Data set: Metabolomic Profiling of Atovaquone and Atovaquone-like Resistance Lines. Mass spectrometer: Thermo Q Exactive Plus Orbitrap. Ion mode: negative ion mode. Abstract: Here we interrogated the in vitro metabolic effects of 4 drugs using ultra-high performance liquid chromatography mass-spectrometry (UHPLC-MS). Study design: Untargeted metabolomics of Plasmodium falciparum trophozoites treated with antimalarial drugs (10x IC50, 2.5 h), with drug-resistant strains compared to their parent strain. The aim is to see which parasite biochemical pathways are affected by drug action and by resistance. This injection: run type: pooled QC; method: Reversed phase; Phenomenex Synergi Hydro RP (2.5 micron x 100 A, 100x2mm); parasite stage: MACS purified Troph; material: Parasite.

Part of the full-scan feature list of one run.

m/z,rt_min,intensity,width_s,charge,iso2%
561.176,1.39,1.4e6,6,1,3
320.075,1.39,1.0e6,8,1,-
242.079,1.42,3.7e7,9,1,1
140.012,1.42,2.3e7,9,-,-
168.043,1.42,9.1e6,9,1,1
323.078,1.42,4.4e6,9,-,-
281.031,1.42,1.6e6,8,1,-
425.146,1.42,1.5e6,9,1,3
272.090,1.42,1.1e6,9,1,-
401.160,1.42,1.0e6,12,1,5
373.165,1.45,9.2e5,6,1,6
217.119,1.46,1.1e6,6,1,-
222.015,1.48,1.1e6,9,-,-
187.109,1.49,8.2e5,5,1,-
195.087,1.51,6.4e6,6,1,1
163.061,1.52,8.9e6,6,1,1
223.082,1.52,8.0e6,5,1,1
280.140,1.55,8.0e6,4,1,1
252.145,1.55,1.9e6,5,1,-
116.072,1.56,3.6e7,5,1,-
298.150,1.56,2.8e6,7,1,1
117.075,1.56,2.1e6,5,1,-
299.137,1.56,2.1e6,5,1,-
296.135,1.56,8.8e5,7,1,-
198.075,1.57,3.3e6,7,1,1
255.132,1.57,1.7e6,5,1,-
415.183,1.61,3.5e6,8,1,2
211.001,1.63,8.0e5,11,1,-
128.072,1.66,1.6e7,5,1,-
210.075,1.67,2.4e6,7,1,1
165.077,1.73,3.7e6,6,1,1
225.098,1.74,3.8e6,7,1,2
156.991,1.75,1.1e6,53,1,8
173.093,1.78,9.5e5,7,1,-
168.066,1.81,1.7e6,14,1,-
141.017,1.85,1.6e7,55,1,-
223.020,1.85,1.3e6,41,1,-
230.047,1.91,2.7e6,7,1,5
148.044,1.92,1.3e7,6,1,5
87.045,2.03,9.5e6,245,1,-
217.119,2.14,8.7e5,10,1,2
253.086,2.23,1.2e6,5,1,4
217.003,2.31,2.6e6,40,-,-
387.117,2.38,2.8e6,28,-,-
130.087,2.40,7.3e7,7,1,-
283.164,2.40,3.9e6,7,1,1
212.090,2.56,4.3e6,20,1,-
283.164,2.59,4.1e6,6,1,1
130.087,2.60,9.4e7,8,1,-
226.075,2.60,1.4e6,8,1,3
261.182,2.60,9.6e5,6,1,-
333.143,2.62,2.1e6,7,1,-
311.161,2.63,1.2e6,6,-,-
180.066,2.65,3.4e7,8,1,1
383.122,2.65,2.1e6,6,1,2
361.140,2.65,1.5e6,6,1,5
276.054,2.65,7.7e5,8,1,4
262.069,2.69,1.5e6,8,1,-
116.928,2.76,3.9e6,188,-,-
201.124,2.76,1.3e6,6,1,-
135.031,2.82,1.9e7,7,1,-
217.034,2.82,1.6e6,9,1,-
293.052,2.83,1.0e6,6,1,-
203.067,2.88,1.3e6,7,1,-
239.032,3.00,3.3e6,7,1,1
189.052,3.06,6.5e6,8,1,1
151.061,3.07,1.6e6,139,-,-
249.978,3.07,1.1e6,54,1,-
121.029,3.07,7.9e5,127,1,-
253.086,3.12,1.1e6,8,1,5
203.067,3.18,1.7e6,9,1,1
373.209,3.21,9.6e5,9,1,2
219.062,3.24,1.4e6,10,1,2
217.003,3.32,3.4e6,47,-,-
155.002,3.33,8.6e5,49,1,4
254.116,3.38,1.5e6,7,1,1
168.028,3.45,8.5e5,5,1,-
228.049,3.46,1.9e6,6,1,1
337.063,3.49,7.8e5,17,1,-
315.081,3.53,9.2e6,17,1,2
146.027,3.53,9.9e5,5,-,-
245.971,3.58,1.1e6,16,1,-
146.029,3.58,1.0e6,3,-,-
146.033,3.58,9.1e5,7,-,-
128.035,3.59,1.4e7,12,-,-
102.056,3.59,5.0e6,12,1,-
146.046,3.60,4.7e8,12,1,1
293.099,3.60,8.3e6,12,1,-
147.043,3.60,9.7e5,13,1,-
146.056,3.63,1.2e6,6,-,-
129.039,3.63,8.1e5,5,1,-
146.064,3.65,1.3e6,6,1,-
346.010,3.65,7.8e5,17,-,-
146.028,3.66,1.1e6,4,-,-
243.098,3.69,5.7e6,10,1,-
398.118,3.78,1.7e6,10,1,2
229.083,3.79,5.1e7,9,1,1
187.109,3.79,9.7e5,7,1,-
382.173,3.83,5.5e6,7,1,1
228.049,3.84,1.1e6,26,-,-
